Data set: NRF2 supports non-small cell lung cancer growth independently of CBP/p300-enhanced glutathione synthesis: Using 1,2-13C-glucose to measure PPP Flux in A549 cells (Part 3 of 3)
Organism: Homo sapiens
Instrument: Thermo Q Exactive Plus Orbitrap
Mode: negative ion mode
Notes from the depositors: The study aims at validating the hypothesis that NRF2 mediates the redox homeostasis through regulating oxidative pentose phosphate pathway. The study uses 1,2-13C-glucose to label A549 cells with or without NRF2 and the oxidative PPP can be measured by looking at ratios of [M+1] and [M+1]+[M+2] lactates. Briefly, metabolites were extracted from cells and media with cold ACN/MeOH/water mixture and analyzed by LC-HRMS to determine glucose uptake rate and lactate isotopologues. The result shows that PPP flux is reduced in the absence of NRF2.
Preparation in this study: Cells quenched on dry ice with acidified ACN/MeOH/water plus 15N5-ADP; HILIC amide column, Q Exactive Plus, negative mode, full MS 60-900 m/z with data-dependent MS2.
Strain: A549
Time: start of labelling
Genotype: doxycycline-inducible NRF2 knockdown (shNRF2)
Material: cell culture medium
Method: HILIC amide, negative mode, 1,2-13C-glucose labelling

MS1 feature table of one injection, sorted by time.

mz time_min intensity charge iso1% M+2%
60.992 0.13 9.7e4 - - -
91.029 0.13 7.4e5 - - -
145.051 0.13 3.7e5 - - -
144.043 0.13 3.1e5 - - -
143.035 0.13 2.9e5 - - -
157.051 0.13 2.8e5 - - -
122.035 0.13 2.6e5 - - -
124.051 0.13 1.7e5 - - -
134.035 0.13 1.7e5 - - -
156.030 0.13 1.4e5 - - -
108.019 0.13 1.2e5 - - -
154.027 0.13 1.0e5 - - -
168.030 0.13 8.9e4 - - -
169.051 0.13 8.8e4 - - -
136.891 0.14 1.3e6 - - -
85.998 0.14 9.5e5 - - -
115.920 0.14 6.7e5 - - -
135.894 0.14 4.3e5 - - -
125.899 0.14 3.3e5 - - -
132.899 0.14 1.8e5 - - -
137.891 0.14 1.1e5 - - -
114.935 0.14 1.3e6 - - -
123.901 0.14 6.5e5 - - -
121.028 0.14 6.1e5 - - -
159.938 0.14 5.7e5 1 7 -
179.037 0.14 4.9e5 - - -
100.932 0.14 3.7e5 - - -
339.904 0.14 3.6e5 - - -
146.907 0.14 2.4e5 - - -
156.944 0.14 2.4e5 - - -
99.925 0.14 1.9e5 - - -
137.023 0.14 1.8e5 - - -
213.055 0.14 1.7e5 - - -
75.008 0.14 1.6e5 - - -
95.024 0.14 1.4e5 - - -
112.014 0.14 1.3e5 - - -
147.946 0.14 1.3e5 - - -
112.998 0.14 1.3e5 - - -
88.003 0.14 1.1e5 - - -
110.024 0.14 1.1e5 - - -
66.009 0.14 1.0e5 - - -
72.992 0.14 9.6e4 - - -
144.922 0.14 9.6e4 - - -
148.906 0.14 9.5e4 - - -
138.019 0.14 9.4e4 - - -
128.009 0.14 9.0e4 - - -
201.905 0.14 7.7e4 - - -
127.000 0.15 9.9e5 - - -
117.928 0.15 9.7e5 - - -
337.906 0.15 8.1e5 - - -
98.023 0.15 5.8e5 1 8 -
167.877 0.15 4.6e5 - - -
114.933 0.15 4.6e5 - - -
236.953 0.15 4.3e5 - - -
169.877 0.15 3.3e5 - - -
257.939 0.15 2.6e5 - - -
132.867 0.15 2.4e5 - - -
248.850 0.15 2.3e5 - - -
176.843 0.15 2.1e5 - - -
190.883 0.15 1.6e5 - - -
192.911 0.15 1.6e5 - - -
178.843 0.15 1.5e5 - - -
87.007 0.15 1.5e5 - - -
348.869 0.15 1.4e5 - - -
180.840 0.15 1.3e5 - - -
71.013 0.15 1.2e5 - - -
128.034 0.15 1.1e5 - - -
111.019 0.15 1.1e5 - - -
143.915 0.15 1.1e5 - - -
273.883 0.15 1.1e5 - - -
99.044 0.15 1.0e5 - - -
199.849 0.15 9.0e4 - - -
129.018 0.15 8.6e4 - - -
100.003 0.15 8.5e4 - - -
224.976 0.15 8.0e4 - - -
165.030 0.15 7.7e4 - - -
135.970 0.15 8.9e5 - - -
195.905 0.15 3.6e5 - - -
560.876 0.15 1.8e5 - - -
99.019 0.15 1.6e5 - - -
232.975 0.15 1.3e5 - - -
118.917 0.15 1.0e5 - - -
139.014 0.15 9.7e4 - - -
259.936 0.15 8.9e4 - - -
273.891 0.15 8.5e4 - - -
372.914 0.15 7.3e4 - - -
60.017 0.16 4.0e5 - - -
201.025 0.16 1.8e5 - - -
61.019 0.16 1.4e5 - - -
171.873 0.16 1.3e5 - - -
139.998 0.16 1.3e5 - - -
125.899 0.16 1.0e5 - - -
126.055 0.16 9.2e4 - - -
60.019 0.16 2.0e5 - - -
112.039 0.16 1.7e5 - - -
346.872 0.16 1.6e5 - - -
60.031 0.16 1.4e5 - - -
178.839 0.16 8.8e4 - - -
65.013 0.16 9.8e5 - - -
383.881 0.16 5.3e5 - - -
135.019 0.16 2.1e5 - - -
471.943 0.16 1.2e5 - - -
166.014 0.16 9.1e4 - - -
69.008 0.17 1.1e6 - - -
249.099 0.17 5.0e5 - - -
119.946 0.17 2.3e5 - - -
196.903 0.17 1.1e5 - - -
111.008 0.17 9.9e4 - - -
169.874 0.17 8.9e4 - - -
122.024 0.17 8.4e4 - - -
125.023 0.17 7.6e4 - - -
301.051 0.17 7.4e4 - - -
72.008 0.18 2.8e5 - - -
155.873 0.18 9.2e4 - - -
309.280 0.18 7.1e4 - - -
119.016 0.18 9.5e5 - - -
82.029 0.18 8.9e4 - - -
314.930 0.19 1.1e5 - - -
370.916 0.19 1.2e5 - - -
87.044 0.20 7.7e5 - - -
117.927 0.20 7.5e5 - - -
102.063 0.20 7.3e4 - - -
109.040 0.20 1.8e5 - - -
113.060 0.20 1.2e5 - - -
116.971 0.20 1.1e5 - - -
148.969 0.20 9.9e4 - - -
298.060 0.20 8.5e4 - - -
71.013 0.21 1.9e5 - - -
305.023 0.21 7.3e4 - - -
144.110 0.21 7.2e4 - - -
119.016 0.21 1.0e6 - - -
248.846 0.21 5.0e5 - - -
85.003 0.21 4.4e5 - - -
86.023 0.21 2.2e5 - - -
101.060 0.22 9.5e5 - - -
302.055 0.22 1.5e5 - - -
398.124 0.22 1.1e5 - - -
248.933 0.22 7.4e4 - - -
160.934 0.22 1.8e5 - - -
180.041 0.22 7.9e4 - - -
135.970 0.23 9.6e5 - - -
96.008 0.23 2.0e5 - - -
100.039 0.23 7.3e4 - - -
73.028 0.23 9.6e5 - - -
112.984 0.23 5.7e5 - - -
113.034 0.23 9.4e4 - - -
60.014 0.23 9.4e4 - - -
154.050 0.23 7.1e4 - - -
142.050 0.23 7.9e4 - - -
118.926 0.24 2.3e5 - - -
114.018 0.24 1.2e5 - - -
137.009 0.24 9.6e4 - - -
60.019 0.24 1.7e5 - - -
118.932 0.24 9.1e4 - - -
174.954 0.24 8.3e4 - - -
125.035 0.24 7.1e4 - - -
85.028 0.25 2.1e5 - - -
120.015 0.26 8.1e4 - - -
87.044 0.26 7.4e5 - - -
129.091 0.26 6.6e5 - - -
115.039 0.26 3.7e5 - - -
156.000 0.27 2.6e5 - - -
155.107 0.27 1.2e5 - - -
119.016 0.27 1.1e6 - - -
115.075 0.27 8.3e5 - - -
140.985 0.27 3.8e5 - - -
166.022 0.27 1.6e5 - - -
348.043 0.27 1.1e5 - - -
127.039 0.27 1.0e5 - - -
249.100 0.27 5.2e5 - - -
248.948 0.27 1.1e5 - - -
137.035 0.27 9.5e4 - - -
101.060 0.29 7.9e5 - - -
134.046 0.29 2.4e5 - - -
95.951 0.29 7.5e4 - - -
235.953 0.30 8.9e5 - - -
159.065 0.30 7.9e4 - - -
127.000 0.30 8.3e5 - - -
87.044 0.30 6.6e5 - - -
135.970 0.32 1.1e6 - - -
119.016 0.32 1.0e6 - - -
173.957 0.32 1.2e5 - - -
183.102 0.32 8.0e4 - - -
127.000 0.32 8.8e5 - - -
91.029 0.32 7.2e5 - - -
248.846 0.32 5.2e5 - - -
68.013 0.32 1.8e5 - - -
232.979 0.32 1.7e5 - - -
117.927 0.33 7.6e5 - - -
115.002 0.33 2.2e5 - - -
146.907 0.33 1.0e5 - - -
249.002 0.33 8.6e4 - - -
130.094 0.33 7.5e4 - - -
69.008 0.34 1.4e6 - - -
278.001 0.34 2.1e5 - - -
127.000 0.34 8.9e5 - - -
135.970 0.35 1.0e6 - - -
141.091 0.35 1.3e5 - - -
327.087 0.35 1.2e5 - - -
112.954 0.36 8.4e4 - - -
136.990 0.36 1.8e5 - - -
208.072 0.36 7.4e4 - - -
135.970 0.38 1.0e6 - - -
127.000 0.38 8.7e5 - - -
105.045 0.38 1.5e5 - - -
248.998 0.38 9.6e4 - - -
61.019 0.39 1.5e5 - - -
119.016 0.39 1.0e6 - - -
116.971 0.39 1.1e5 - - -
249.100 0.40 5.4e5 - - -
85.028 0.40 1.4e5 - - -
287.984 0.40 7.6e4 - - -
295.085 0.40 7.5e4 - - -
128.045 0.41 7.2e4 - - -
604.851 0.41 1.0e5 - - -
69.008 0.41 1.3e6 - - -
135.970 0.42 9.6e5 - - -
99.925 0.42 1.1e5 - - -
129.091 0.43 6.5e5 - - -
169.877 0.43 2.3e5 - - -
328.071 0.43 1.2e5 - - -
146.907 0.44 1.0e5 - - -
172.957 0.45 9.2e5 - - -
95.024 0.45 1.2e5 - - -
130.991 0.45 9.8e5 - - -
179.037 0.45 7.9e5 - - -
127.000 0.45 7.3e5 - - -
143.107 0.45 5.4e5 - - -
248.846 0.45 5.1e5 - - -
94.029 0.45 7.8e4 - - -
69.008 0.45 9.2e5 - - -
117.927 0.45 8.1e5 - - -
101.060 0.45 6.3e5 - - -
248.994 0.45 1.6e5 - - -
60.001 0.45 1.4e5 - - -
248.948 0.45 8.8e4 - - -
119.016 0.46 1.1e6 - - -
135.970 0.46 1.0e6 - - -
248.956 0.46 3.1e5 - - -
99.005 0.46 8.6e4 - - -
248.952 0.48 1.6e5 - - -
158.988 0.48 9.7e4 - - -
129.091 0.48 6.1e5 - - -
313.931 0.49 3.3e5 - - -
121.943 0.49 1.2e5 - - -
116.971 0.49 1.1e5 - - -
187.047 0.49 1.0e5 - - -
606.851 0.49 8.5e4 - - -
249.100 0.49 5.1e5 - - -
118.926 0.49 2.4e5 - - -
292.946 0.49 8.6e4 - - -
117.927 0.50 8.2e5 - - -
248.994 0.50 1.4e5 - - -
354.086 0.50 1.1e5 - - -
137.985 0.51 7.1e4 - - -
157.086 0.52 2.0e5 - - -
369.097 0.52 8.9e4 - - -
119.016 0.52 1.1e6 - - -
196.994 0.52 2.6e5 - - -
135.970 0.53 1.1e6 - - -
63.991 0.53 1.0e5 - - -
120.037 0.53 1.1e5 - - -
286.912 0.54 1.6e5 - - -
249.104 0.55 2.7e5 - - -
116.971 0.55 1.3e5 - - -
299.006 0.55 8.3e4 - - -
95.980 0.55 8.4e4 - - -
91.029 0.56 7.3e5 - - -
169.877 0.56 2.1e5 - - -
213.982 0.56 1.8e5 - - -
232.925 0.56 2.1e5 - - -
225.186 0.56 1.1e5 - - -
147.962 0.56 8.9e4 - - -
130.991 0.57 9.3e5 - - -
132.922 0.57 1.2e5 - - -
337.236 0.57 7.8e4 - - -
272.883 0.57 3.7e5 - - -
209.934 0.57 9.3e4 - - -
249.002 0.58 1.3e5 - - -
162.939 0.58 1.1e5 - - -
154.993 0.59 2.1e5 - - -
146.907 0.59 1.2e5 - - -
211.170 0.59 1.1e5 - - -
141.091 0.59 1.1e5 - - -
248.846 0.59 5.3e5 - - -
197.118 0.60 7.9e4 - - -
248.948 0.60 1.0e5 - - -
188.971 0.60 1.0e5 - - -
124.039 0.60 7.3e4 - - -
60.019 0.61 2.0e5 - - -
142.974 0.61 1.5e5 - - -
117.927 0.61 7.8e5 - - -
460.104 0.61 9.8e4 - - -
397.108 0.61 7.9e4 - - -
564.130 0.61 7.6e4 - - -
135.970 0.62 1.0e6 - - -
185.060 0.63 8.1e4 - - -
119.016 0.63 9.9e5 - - -
147.962 0.63 7.2e4 - - -
249.100 0.64 5.1e5 - - -
127.000 0.64 9.0e5 - - -
117.928 0.65 7.4e5 - - -
305.082 0.65 4.3e5 1 24 -
106.040 0.65 3.2e5 - - -
256.961 0.65 1.0e5 - - -
237.950 0.65 1.0e5 - - -
119.016 0.67 1.0e6 - - -
135.970 0.67 9.4e5 1 4 -
138.019 0.67 1.2e5 - - -
143.990 0.67 1.2e5 - - -
61.985 0.67 8.5e4 - - -
135.970 0.69 1.0e6 - - -
130.991 0.69 9.3e5 - - -
82.040 0.69 1.3e5 - - -
143.020 0.69 8.5e4 - - -
248.846 0.70 5.3e5 - - -
173.003 0.70 1.4e5 - - -
248.984 0.70 7.8e5 - - -
129.091 0.70 5.5e5 - - -
210.931 0.70 3.0e5 - - -
119.946 0.70 2.8e5 - - -
248.994 0.70 1.4e5 - - -
135.044 0.70 8.7e4 - - -
213.055 0.70 4.4e5 1 12 -
197.092 0.70 1.1e5 - - -
128.034 0.70 8.7e4 - - -
60.019 0.71 2.2e5 - - -
118.926 0.71 2.2e5 - - -
60.001 0.71 1.6e5 - - -
116.971 0.71 1.2e5 - - -
146.907 0.71 1.2e5 - - -
120.056 0.71 7.5e4 - - -
208.934 0.73 6.0e5 - - -
110.024 0.73 9.1e4 - - -
249.103 0.74 4.4e5 - - -
183.138 0.74 1.2e5 - - -
168.992 0.74 7.3e4 - - -
135.970 0.74 8.8e5 1 3 -
119.946 0.74 2.7e5 - - -
62.984 0.74 7.3e4 - - -
95.980 0.74 7.1e4 - - -
127.000 0.75 9.9e5 - - -
249.097 0.75 3.9e5 - - -
85.998 0.75 1.7e5 - - -
250.981 0.75 8.2e4 - - -
135.970 0.77 1.0e6 - - -
248.998 0.77 1.1e5 - - -
369.097 0.78 7.7e4 - - -
62.003 0.78 1.2e5 - - -
249.100 0.79 4.6e5 - - -
99.925 0.79 1.3e5 - - -
159.914 0.79 1.1e5 - - -
248.948 0.79 7.3e4 - - -
239.201 0.80 9.1e4 - - -
273.127 0.81 4.6e5 2 29 -
141.923 0.81 7.3e4 - - -
105.959 0.82 5.2e5 - - -
267.233 0.82 7.4e4 - - -
122.024 0.82 3.7e5 - - -
473.283 0.82 1.9e5 1 33 -
421.227 0.82 8.6e4 - - -
98.948 0.82 2.3e5 - - -
337.206 0.82 7.9e4 - - -
321.211 0.83 2.5e5 1 21 -
279.164 0.83 1.2e5 - - -
309.174 0.84 1.7e5 - - -
350.126 0.84 1.6e5 - - -
353.201 0.84 7.9e4 - - -
339.200 0.84 8.4e5 1 21 7
439.113 0.84 1.1e5 - - -
504.045 0.85 8.9e4 - - -
323.014 0.85 7.9e4 - - -
259.955 0.85 7.4e4 - - -
134.894 0.86 1.3e6 - - -
135.970 0.86 1.2e6 - - -
137.891 0.86 8.3e4 - - -
194.988 0.86 7.6e4 - - -
279.127 0.86 1.6e5 - - -
61.971 0.86 1.0e5 - - -
291.007 0.86 8.1e4 - - -
170.832 0.86 7.3e4 - - -
337.029 0.86 7.3e4 - - -
188.986 0.86 7.1e4 - - -
294.982 0.87 7.9e4 - - -
248.847 0.87 4.7e5 - - -
187.006 0.87 4.6e5 1 14 -
319.231 0.87 1.4e5 - - -
601.533 0.87 1.3e5 - - -
96.959 0.87 1.2e5 - - -
259.001 0.87 8.9e4 - - -
341.161 0.87 8.2e4 - - -
294.063 0.87 8.0e4 - - -
305.010 0.87 7.2e4 - - -
305.216 0.88 1.5e5 - - -
172.991 0.88 1.2e5 - - -
291.200 0.88 1.1e5 - - -
305.023 0.88 1.0e5 - - -
158.975 0.88 3.1e5 - - -
321.174 0.88 2.5e5 - - -
167.836 0.88 2.1e5 - - -
